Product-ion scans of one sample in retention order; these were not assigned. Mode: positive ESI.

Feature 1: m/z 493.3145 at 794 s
97.097; 50 / 104.112; 65 / 112.127; 60 / 138.133; 53 / 149.016; 54 / 171.050; 48 / 205.089; 65 / 237.107; 51 / 253.145; 127 / 273.794; 50 / 309.015; 50 / 311.746; 57 / 318.790; 45 / 323.839; 68 / 362.240; 51 / 473.220; 47 / 475.469; 50 / 479.238; 48 / 490.454; 53 / 491.158; 50 / 491.308; 81 / 493.312; 1000

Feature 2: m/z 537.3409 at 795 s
188.880; 35 / 196.868; 44 / 236.976; 35 / 245.079; 45 / 263.095; 33 / 281.296; 43 / 282.137; 36 / 282.159; 40 / 282.276; 172 / 283.249; 43 / 285.281; 33 / 292.225; 34 / 299.304; 38 / 369.155; 33 / 393.263; 38 / 409.791; 34 / 435.183; 41 / 483.165; 32 / 489.809; 104 / 490.815; 36 / 535.322; 50 / 537.343; 1000

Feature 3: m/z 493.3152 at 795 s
117.069; 59 / 125.001; 54 / 225.038; 49 / 229.802; 50 / 231.987; 42 / 244.791; 46 / 265.815; 40 / 308.808; 46 / 316.795; 40 / 317.797; 43 / 338.050; 96 / 351.887; 47 / 375.179; 39 / 381.812; 40 / 419.263; 46 / 428.109; 43 / 447.117; 46 / 453.357; 53 / 474.152; 47 / 491.161; 46 / 491.298; 126 / 493.314; 1000

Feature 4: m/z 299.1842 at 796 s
120.983; 104 / 158.971; 106 / 163.075; 104 / 169.097; 57 / 179.062; 79 / 188.114; 98 / 199.920; 104 / 201.150; 79 / 211.125; 95 / 213.207; 65 / 215.133; 123 / 216.121; 33 / 219.993; 90 / 240.090; 114 / 243.135; 87 / 253.245; 131 / 261.216; 109 / 264.174; 65 / 299.183; 1000

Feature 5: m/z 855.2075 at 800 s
86.097; 156 / 104.108; 118 / 146.983; 243 / 184.075; 1000 / 185.078; 112 / 207.032; 110 / 275.971; 114 / 283.049; 108 / 285.007; 173 / 299.068; 139 / 305.971; 118 / 355.061; 114 / 356.077; 181 / 357.067; 137 / 359.025; 143 / 371.095; 233 / 446.134; 150 / 675.531; 170 / 851.613; 125 / 852.507; 291 / 853.598; 118 / 855.212; 736

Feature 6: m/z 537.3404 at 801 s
111.038; 41 / 123.096; 43 / 123.117; 40 / 168.074; 43 / 209.076; 51 / 253.104; 40 / 254.249; 41 / 281.301; 82 / 282.281; 231 / 299.304; 82 / 311.295; 62 / 344.898; 43 / 370.679; 45 / 379.673; 43 / 379.720; 47 / 417.228; 42 / 420.237; 43 / 426.797; 41 / 453.793; 62 / 489.812; 150 / 494.733; 66 / 537.342; 1000

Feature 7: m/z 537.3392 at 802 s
128.872; 55 / 137.128; 68 / 173.132; 55 / 255.236; 71 / 256.258; 61 / 257.265; 83 / 267.934; 59 / 279.200; 55 / 281.301; 74 / 282.290; 87 / 294.782; 61 / 311.292; 68 / 316.805; 80 / 336.793; 56 / 363.788; 102 / 383.804; 71 / 489.807; 154 / 496.317; 55 / 507.802; 59 / 523.376; 58 / 535.317; 61 / 537.340; 1000

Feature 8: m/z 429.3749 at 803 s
116.986; 75 / 122.979; 71 / 137.097; 69 / 141.165; 71 / 156.985; 69 / 161.114; 79 / 163.118; 71 / 164.082; 91 / 165.035; 83 / 165.093; 1000 / 166.091; 75 / 175.076; 89 / 177.020; 119 / 177.098; 107 / 191.105; 115 / 193.126; 83 / 197.994; 71 / 229.041; 71 / 268.117; 69 / 361.175; 75 / 427.308; 89 / 429.376; 955

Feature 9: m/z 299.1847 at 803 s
139.150; 92 / 202.094; 95 / 214.104; 95 / 215.890; 118 / 230.250; 127 / 233.026; 101 / 237.227; 92 / 248.987; 53 / 253.183; 314 / 256.260; 50 / 276.041; 133 / 280.233; 112 / 285.180; 80 / 296.337; 35 / 296.903; 62 / 297.300; 166 / 299.181; 1000

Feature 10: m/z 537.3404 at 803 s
121.027; 62 / 124.086; 59 / 212.238; 56 / 217.081; 77 / 243.124; 74 / 256.268; 85 / 257.078; 56 / 274.268; 54 / 282.244; 71 / 282.282; 298 / 283.287; 79 / 310.307; 77 / 335.173; 54 / 358.142; 53 / 387.393; 53 / 398.984; 53 / 419.252; 56 / 489.802; 226 / 505.815; 68 / 533.327; 65 / 535.326; 99 / 537.339; 1000

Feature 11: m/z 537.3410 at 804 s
83.087; 57 / 171.059; 51 / 205.050; 57 / 235.834; 53 / 243.174; 50 / 254.247; 56 / 256.262; 97 / 282.279; 398 / 285.813; 79 / 295.151; 63 / 299.311; 86 / 308.816; 59 / 314.986; 70 / 371.106; 81 / 426.840; 69 / 454.784; 56 / 471.798; 54 / 489.816; 146 / 516.487; 67 / 535.291; 53 / 535.325; 148 / 537.343; 1000

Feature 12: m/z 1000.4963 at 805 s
146.981; 185 / 184.071; 40 / 317.990; 44 / 359.025; 40 / 526.321; 45 / 589.220; 46 / 629.534; 41 / 645.486; 56 / 649.518; 401 / 650.523; 76 / 773.521; 177 / 776.575; 46 / 832.586; 1000 / 832.733; 58 / 833.591; 309 / 834.587; 68 / 835.582; 57

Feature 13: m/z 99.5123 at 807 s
83.998; 327 / 88.002; 97 / 88.111; 442 / 97.009; 1000 / 98.006; 442

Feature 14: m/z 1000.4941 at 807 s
86.096; 142 / 146.982; 304 / 184.071; 75 / 186.104; 69 / 359.028; 57 / 371.104; 71 / 489.233; 107 / 546.265; 54 / 627.540; 153 / 649.524; 447 / 650.453; 66 / 650.513; 199 / 773.508; 149 / 774.523; 98 / 806.571; 60 / 811.608; 57 / 832.586; 1000 / 833.321; 56 / 833.583; 505 / 834.578; 120 / 835.674; 57 / 997.774; 56

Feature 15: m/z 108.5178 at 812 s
100.015; 812 / 108.518; 1000

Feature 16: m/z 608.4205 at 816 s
101.071; 35 / 109.102; 42 / 111.115; 31 / 205.018; 31 / 221.077; 34 / 223.099; 38 / 274.985; 47 / 281.101; 36 / 307.011; 42 / 307.097; 34 / 310.304; 40 / 331.231; 40 / 359.218; 41 / 422.301; 33 / 462.381; 44 / 483.463; 32 / 497.479; 52 / 523.397; 32 / 543.023; 35 / 549.179; 45 / 566.564; 32 / 608.423; 1000

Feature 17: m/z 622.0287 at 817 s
127.988; 43 / 209.197; 49 / 236.238; 114 / 237.241; 72 / 254.252; 43 / 265.274; 79 / 265.950; 61 / 267.944; 43 / 290.930; 51 / 393.970; 43 / 478.006; 45 / 540.014; 64 / 571.187; 54 / 602.593; 200 / 603.591; 47 / 604.433; 43 / 604.609; 138 / 605.608; 81 / 619.395; 61 / 619.489; 63 / 619.537; 72 / 622.032; 1000

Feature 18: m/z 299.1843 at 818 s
81.070; 124 / 109.081; 56 / 139.086; 41 / 157.088; 72 / 162.908; 38 / 171.031; 49 / 184.887; 38 / 223.104; 41 / 234.895; 60 / 236.882; 36 / 240.239; 62 / 244.134; 59 / 270.281; 44 / 274.996; 52 / 282.973; 56 / 297.117; 31 / 297.305; 38 / 299.185; 1000

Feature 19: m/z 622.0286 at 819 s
109.104; 62 / 125.995; 62 / 227.928; 115 / 236.240; 156 / 237.241; 115 / 243.929; 66 / 246.932; 67 / 263.253; 70 / 264.219; 73 / 265.277; 64 / 269.936; 67 / 290.961; 67 / 539.252; 62 / 539.999; 180 / 558.001; 74 / 602.582; 195 / 603.587; 122 / 604.599; 133 / 607.577; 64 / 620.341; 111 / 620.521; 82 / 622.029; 1000

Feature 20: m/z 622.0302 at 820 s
186.972; 91 / 227.928; 84 / 236.240; 275 / 245.934; 82 / 250.244; 52 / 252.281; 50 / 262.251; 159 / 264.271; 53 / 271.932; 52 / 289.937; 71 / 331.958; 114 / 337.978; 61 / 435.173; 49 / 455.988; 100 / 477.987; 168 / 539.289; 49 / 540.019; 71 / 602.584; 62 / 603.590; 59 / 604.609; 61 / 605.626; 84 / 622.028; 1000

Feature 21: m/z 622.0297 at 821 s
117.962; 61 / 121.069; 84 / 137.058; 62 / 167.940; 61 / 224.225; 71 / 229.919; 62 / 236.248; 90 / 243.945; 104 / 262.259; 70 / 287.958; 67 / 333.095; 65 / 372.954; 67 / 413.977; 83 / 455.992; 138 / 475.997; 86 / 539.988; 86 / 558.039; 59 / 602.581; 314 / 605.614; 110 / 618.508; 77 / 619.606; 64 / 622.028; 1000

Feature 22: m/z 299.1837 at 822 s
90.975; 91 / 95.049; 131 / 102.056; 124 / 109.071; 124 / 119.958; 138 / 144.874; 104 / 144.995; 154 / 165.956; 141 / 183.015; 117 / 212.066; 70 / 237.096; 74 / 240.097; 107 / 253.103; 107 / 253.184; 128 / 253.942; 104 / 254.177; 114 / 254.727; 67 / 259.019; 148 / 279.269; 91 / 297.130; 111 / 297.255; 107 / 299.182; 1000

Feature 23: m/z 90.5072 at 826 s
78.999; 600 / 88.005; 1000 / 89.003; 482

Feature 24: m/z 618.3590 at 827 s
163.110; 139 / 195.070; 178 / 219.171; 191 / 245.157; 152 / 247.166; 152 / 248.972; 188 / 250.257; 205 / 251.263; 158 / 254.925; 155 / 262.218; 224 / 262.253; 997 / 263.259; 736 / 311.947; 152 / 408.078; 142 / 455.984; 198 / 558.026; 198 / 602.584; 1000 / 603.591; 284 / 615.535; 182 / 615.589; 360 / 616.542; 142 / 616.574; 330

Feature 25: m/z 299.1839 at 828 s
90.979; 74 / 162.907; 74 / 170.098; 72 / 195.135; 70 / 208.110; 85 / 212.079; 74 / 219.189; 59 / 229.110; 107 / 239.110; 85 / 253.174; 37 / 255.176; 43 / 257.992; 50 / 274.150; 46 / 279.186; 61 / 299.184; 1000

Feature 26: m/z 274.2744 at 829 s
80.947; 37 / 88.077; 87 / 90.974; 40 / 111.079; 33 / 115.958; 28 / 149.121; 35 / 193.096; 82 / 203.131; 39 / 206.033; 45 / 212.239; 33 / 217.083; 35 / 254.267; 32 / 256.264; 106 / 274.272; 1000

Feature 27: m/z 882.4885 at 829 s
86.093; 80 / 104.106; 107 / 127.114; 84 / 135.117; 87 / 146.984; 118 / 161.083; 73 / 165.167; 69 / 184.075; 393 / 226.214; 109 / 246.906; 91 / 285.005; 104 / 286.839; 71 / 289.988; 85 / 305.983; 1000 / 306.982; 80 / 528.448; 85 / 722.448; 73 / 824.679; 84 / 879.698; 91 / 880.499; 98 / 880.624; 71 / 882.496; 449

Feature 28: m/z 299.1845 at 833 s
120.954; 35 / 139.988; 80 / 158.962; 49 / 184.062; 31 / 184.886; 71 / 186.887; 31 / 217.133; 58 / 239.106; 47 / 252.118; 32 / 253.174; 67 / 269.017; 62 / 282.062; 47 / 282.205; 41 / 299.185; 1000

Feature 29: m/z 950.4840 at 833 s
86.095; 178 / 87.101; 98 / 146.982; 268 / 184.077; 527 / 577.527; 226 / 599.493; 274 / 600.504; 201 / 601.522; 92 / 627.543; 140 / 649.524; 144 / 650.511; 94 / 651.592; 94 / 723.488; 94 / 724.506; 111 / 782.571; 1000 / 783.569; 301 / 784.586; 230 / 831.166; 105 / 832.590; 542 / 833.572; 201 / 948.208; 128 / 950.490; 176

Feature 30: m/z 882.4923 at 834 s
105.113; 110 / 184.076; 425 / 188.898; 88 / 191.182; 83 / 193.056; 92 / 269.012; 81 / 283.017; 79 / 305.978; 1000 / 306.983; 125 / 322.148; 92 / 500.313; 156 / 502.331; 133 / 577.518; 87 / 701.446; 85 / 760.597; 85 / 761.526; 94 / 814.385; 83 / 818.580; 87 / 834.852; 96 / 865.487; 81 / 880.467; 104 / 882.481; 702

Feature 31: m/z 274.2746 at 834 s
175.128; 42 / 191.100; 32 / 201.045; 43 / 212.156; 42 / 215.993; 35 / 217.016; 28 / 218.091; 34 / 230.250; 54 / 251.870; 53 / 254.245; 79 / 256.261; 74 / 274.277; 1000

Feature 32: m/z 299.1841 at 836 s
82.946; 34 / 87.045; 120 / 107.963; 76 / 112.049; 36 / 165.087; 73 / 167.995; 47 / 184.894; 70 / 209.025; 47 / 209.091; 41 / 241.120; 39 / 243.123; 45 / 253.177; 185 / 274.008; 39 / 275.082; 45 / 286.983; 31 / 290.243; 21 / 291.340; 36 / 297.302; 62 / 299.185; 1000

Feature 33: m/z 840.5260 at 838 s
146.982; 472 / 184.076; 1000 / 506.546; 64 / 524.266; 50 / 526.340; 72 / 577.522; 129 / 578.529; 76 / 597.502; 45 / 599.499; 137 / 600.494; 97 / 652.592; 49 / 723.500; 157 / 768.588; 66 / 782.567; 179 / 783.573; 95 / 785.587; 47 / 836.603; 175 / 836.672; 47 / 836.723; 44 / 837.617; 162 / 838.642; 217 / 840.527; 433

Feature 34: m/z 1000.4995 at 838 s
86.090; 120 / 146.982; 470 / 184.081; 71 / 305.981; 113 / 489.236; 94 / 496.980; 69 / 627.528; 159 / 628.589; 81 / 649.520; 432 / 650.516; 369 / 759.535; 96 / 773.497; 153 / 777.580; 83 / 782.556; 98 / 783.568; 66 / 832.582; 1000 / 832.671; 73 / 833.526; 84 / 833.595; 374 / 834.602; 305 / 835.586; 88 / 836.671; 67

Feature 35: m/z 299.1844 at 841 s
145.083; 64 / 153.147; 75 / 167.989; 65 / 199.097; 54 / 238.120; 44 / 253.146; 54 / 253.177; 83 / 257.142; 36 / 297.136; 54 / 299.182; 1000

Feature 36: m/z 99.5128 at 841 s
78.997; 172 / 88.005; 234 / 89.002; 359 / 97.010; 1000 / 98.006; 411

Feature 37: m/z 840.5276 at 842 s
86.097; 61 / 109.100; 50 / 116.075; 45 / 124.998; 77 / 146.982; 450 / 184.074; 1000 / 185.079; 64 / 239.236; 69 / 363.985; 63 / 467.248; 46 / 577.520; 208 / 578.521; 61 / 599.508; 222 / 723.492; 57 / 778.546; 54 / 782.569; 329 / 783.552; 87 / 836.612; 124 / 836.664; 126 / 837.610; 120 / 838.630; 183 / 840.526; 595

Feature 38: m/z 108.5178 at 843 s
88.003; 765 / 93.034; 412 / 99.513; 784 / 108.517; 1000

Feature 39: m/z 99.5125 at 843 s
88.005; 471 / 89.001; 1000 / 97.009; 953 / 98.007; 1000

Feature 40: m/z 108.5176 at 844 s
88.003; 1000 / 106.007; 911

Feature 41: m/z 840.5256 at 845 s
125.001; 134 / 146.982; 297 / 184.073; 1000 / 350.246; 52 / 506.364; 58 / 526.330; 77 / 577.526; 121 / 578.523; 122 / 599.504; 164 / 600.508; 89 / 653.606; 78 / 723.502; 172 / 724.484; 64 / 780.542; 63 / 782.565; 159 / 783.576; 134 / 836.605; 188 / 836.659; 101 / 837.607; 196 / 838.505; 62 / 838.622; 118 / 840.529; 537

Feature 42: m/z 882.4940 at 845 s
146.981; 158 / 184.071; 295 / 207.100; 65 / 220.891; 79 / 266.992; 87 / 268.003; 69 / 283.020; 91 / 303.980; 105 / 305.980; 1000 / 306.985; 218 / 307.995; 69 / 322.964; 74 / 578.523; 82 / 598.336; 72 / 638.580; 70 / 839.548; 69 / 842.575; 69 / 879.542; 72 / 879.688; 86 / 880.509; 77 / 880.955; 69 / 882.498; 580

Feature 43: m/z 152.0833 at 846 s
82.945; 272 / 110.072; 197 / 112.048; 197 / 118.966; 290 / 121.063; 272 / 123.092; 142 / 124.085; 210 / 126.094; 99 / 133.930; 284 / 135.926; 253 / 152.082; 1000

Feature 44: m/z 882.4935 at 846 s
86.064; 107 / 137.134; 100 / 146.984; 252 / 184.076; 347 / 191.078; 95 / 217.114; 130 / 221.132; 112 / 225.262; 115 / 247.136; 102 / 305.982; 915 / 306.984; 307 / 307.981; 95 / 391.065; 127 / 502.354; 95 / 543.498; 117 / 711.563; 95 / 782.557; 100 / 818.578; 157 / 879.568; 127 / 879.601; 117 / 879.665; 147 / 882.487; 1000

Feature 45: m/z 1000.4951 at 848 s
146.981; 358 / 160.120; 75 / 172.977; 79 / 341.275; 147 / 559.513; 90 / 604.543; 90 / 622.490; 94 / 627.541; 114 / 649.517; 585 / 650.513; 153 / 651.532; 94 / 773.481; 86 / 773.545; 128 / 782.557; 77 / 806.582; 84 / 831.642; 124 / 832.588; 1000 / 833.586; 641 / 834.583; 326 / 834.682; 114 / 835.598; 84 / 835.687; 138

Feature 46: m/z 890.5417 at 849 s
86.095; 111 / 146.983; 344 / 184.073; 250 / 283.995; 120 / 337.162; 87 / 396.330; 104 / 489.237; 148 / 627.535; 150 / 649.518; 550 / 650.522; 137 / 650.543; 163 / 725.548; 174 / 773.524; 292 / 774.518; 226 / 774.581; 110 / 782.577; 90 / 814.574; 90 / 832.585; 316 / 833.583; 144 / 834.589; 169 / 835.685; 155 / 890.541; 1000

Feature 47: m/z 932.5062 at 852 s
86.098; 303 / 90.975; 85 / 123.045; 137 / 146.980; 162 / 184.073; 1000 / 260.001; 91 / 305.982; 349 / 306.984; 129 / 599.510; 197 / 647.501; 104 / 745.488; 95 / 760.590; 332 / 761.575; 176 / 761.625; 89 / 762.597; 145 / 766.590; 158 / 767.579; 112 / 782.554; 216 / 783.560; 253 / 882.508; 185 / 883.485; 122 / 930.673; 139

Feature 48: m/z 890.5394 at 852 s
86.099; 241 / 87.029; 142 / 146.984; 576 / 179.102; 224 / 184.073; 203 / 216.918; 119 / 229.895; 131 / 489.273; 131 / 649.454; 137 / 649.522; 1000 / 650.520; 363 / 651.529; 340 / 773.513; 453 / 774.505; 244 / 774.597; 154 / 775.536; 230 / 832.577; 771 / 833.584; 381 / 834.588; 203 / 835.591; 119 / 851.646; 166 / 890.540; 927

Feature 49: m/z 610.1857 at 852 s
85.099; 163 / 127.114; 215 / 184.071; 266 / 235.944; 159 / 239.098; 373 / 265.022; 322 / 267.001; 275 / 281.052; 476 / 281.276; 159 / 285.020; 421 / 286.918; 159 / 299.058; 403 / 355.066; 1000 / 356.069; 635 / 357.041; 189 / 400.982; 240 / 415.002; 172 / 419.008; 197 / 567.294; 163 / 589.030; 172 / 607.459; 202 / 610.187; 592

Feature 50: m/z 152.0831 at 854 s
82.945; 177 / 95.074; 132 / 109.074; 109 / 109.929; 125 / 110.070; 381 / 110.094; 45 / 121.064; 128 / 128.960; 219 / 133.930; 94 / 152.085; 1000

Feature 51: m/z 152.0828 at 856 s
95.086; 511 / 108.103; 556 / 109.031; 844 / 110.071; 822 / 118.966; 778 / 123.104; 933 / 133.930; 1000

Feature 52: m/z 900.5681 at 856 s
146.988; 386 / 184.075; 238 / 206.057; 128 / 305.983; 297 / 506.361; 152 / 559.524; 147 / 577.520; 192 / 599.497; 155 / 600.501; 184 / 627.534; 268 / 649.515; 447 / 723.500; 258 / 725.549; 138 / 736.821; 138 / 773.523; 147 / 782.568; 1000 / 783.576; 523 / 832.595; 415 / 833.581; 314 / 897.766; 155 / 898.483; 201 / 900.568; 268

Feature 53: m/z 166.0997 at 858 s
80.946; 110 / 83.063; 82 / 84.043; 93 / 96.070; 107 / 107.062; 206 / 124.085; 1000 / 125.083; 398 / 126.069; 151 / 126.101; 93 / 133.076; 71 / 137.963; 104 / 148.085; 275 / 151.051; 104

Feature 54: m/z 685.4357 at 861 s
383.134; 7 / 685.437; 1000

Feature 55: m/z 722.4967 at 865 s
327.077; 44 / 383.141; 41 / 439.204; 59 / 495.266; 84 / 551.328; 72 / 663.458; 111 / 664.461; 53 / 685.437; 1000 / 686.440; 321

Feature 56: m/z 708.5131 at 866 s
184.075; 261 / 185.084; 61 / 186.078; 91 / 251.048; 68 / 327.078; 554 / 328.077; 78 / 383.144; 370 / 384.148; 89 / 439.204; 607 / 440.206; 58 / 441.208; 84 / 495.268; 1000 / 496.267; 231 / 551.331; 604 / 552.332; 289 / 607.395; 361 / 608.392; 156 / 663.460; 720 / 664.460; 384 / 665.465; 191 / 704.579; 157 / 708.511; 716

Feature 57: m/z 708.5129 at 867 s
184.073; 197 / 251.049; 48 / 327.077; 457 / 328.082; 127 / 363.171; 45 / 383.144; 476 / 384.144; 112 / 439.207; 741 / 440.203; 90 / 495.267; 1000 / 496.272; 167 / 497.265; 52 / 551.328; 499 / 552.335; 237 / 553.332; 111 / 607.394; 355 / 608.400; 97 / 663.457; 642 / 664.454; 234 / 665.473; 46 / 704.581; 53 / 708.515; 573

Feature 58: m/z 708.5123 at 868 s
184.074; 325 / 185.075; 73 / 252.051; 62 / 327.078; 266 / 383.142; 314 / 384.138; 57 / 439.201; 524 / 440.208; 269 / 495.268; 765 / 496.269; 214 / 551.325; 541 / 552.330; 166 / 553.322; 90 / 607.391; 258 / 608.384; 97 / 663.459; 1000 / 664.452; 264 / 665.451; 93 / 666.458; 70 / 705.170; 64 / 705.582; 60 / 708.513; 542

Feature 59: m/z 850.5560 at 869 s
86.096; 203 / 135.118; 75 / 146.982; 604 / 162.955; 110 / 172.086; 93 / 184.075; 225 / 186.106; 81 / 188.117; 87 / 189.117; 179 / 191.092; 82 / 191.127; 159 / 577.519; 139 / 599.502; 329 / 600.512; 108 / 685.432; 84 / 723.493; 360 / 782.570; 1000 / 783.567; 351 / 784.579; 125 / 808.008; 127 / 848.553; 88 / 850.553; 256

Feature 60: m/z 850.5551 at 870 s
86.098; 140 / 146.982; 639 / 147.985; 87 / 184.072; 554 / 265.250; 137 / 478.321; 95 / 577.516; 444 / 578.522; 144 / 599.506; 780 / 600.501; 150 / 666.528; 99 / 673.519; 129 / 723.491; 209 / 724.504; 83 / 782.566; 1000 / 783.560; 332 / 784.566; 145 / 808.011; 347 / 846.616; 99 / 848.546; 170 / 848.673; 129 / 850.554; 551

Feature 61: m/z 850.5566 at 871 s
86.097; 59 / 146.982; 661 / 184.073; 424 / 478.340; 52 / 479.001; 57 / 504.347; 61 / 577.513; 223 / 599.501; 321 / 600.494; 101 / 601.522; 63 / 665.506; 83 / 723.499; 302 / 724.492; 112 / 782.497; 57 / 782.570; 1000 / 783.575; 377 / 784.573; 127 / 807.998; 236 / 832.578; 91 / 848.565; 79 / 848.648; 69 / 850.552; 587

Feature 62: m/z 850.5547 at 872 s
86.098; 111 / 146.983; 432 / 184.074; 213 / 190.114; 43 / 226.959; 50 / 265.252; 42 / 467.244; 56 / 504.337; 51 / 577.522; 182 / 578.512; 102 / 599.504; 352 / 600.492; 85 / 723.492; 174 / 724.508; 60 / 781.628; 50 / 782.567; 1000 / 783.576; 329 / 784.580; 130 / 807.986; 60 / 846.637; 55 / 848.548; 87 / 850.560; 343

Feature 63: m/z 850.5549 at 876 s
86.097; 102 / 146.983; 518 / 184.074; 97 / 577.521; 193 / 578.526; 75 / 599.502; 327 / 600.505; 106 / 723.491; 220 / 724.498; 79 / 782.490; 51 / 782.570; 1000 / 783.570; 518 / 784.581; 118 / 808.008; 59 / 848.545; 49 / 850.557; 339

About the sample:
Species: Homo sapiens
Acquired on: maXis 4G
Preparation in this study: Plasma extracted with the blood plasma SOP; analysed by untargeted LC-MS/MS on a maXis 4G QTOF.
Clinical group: healthy
Material: blood plasma
Data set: Nobel twin study blood plasma
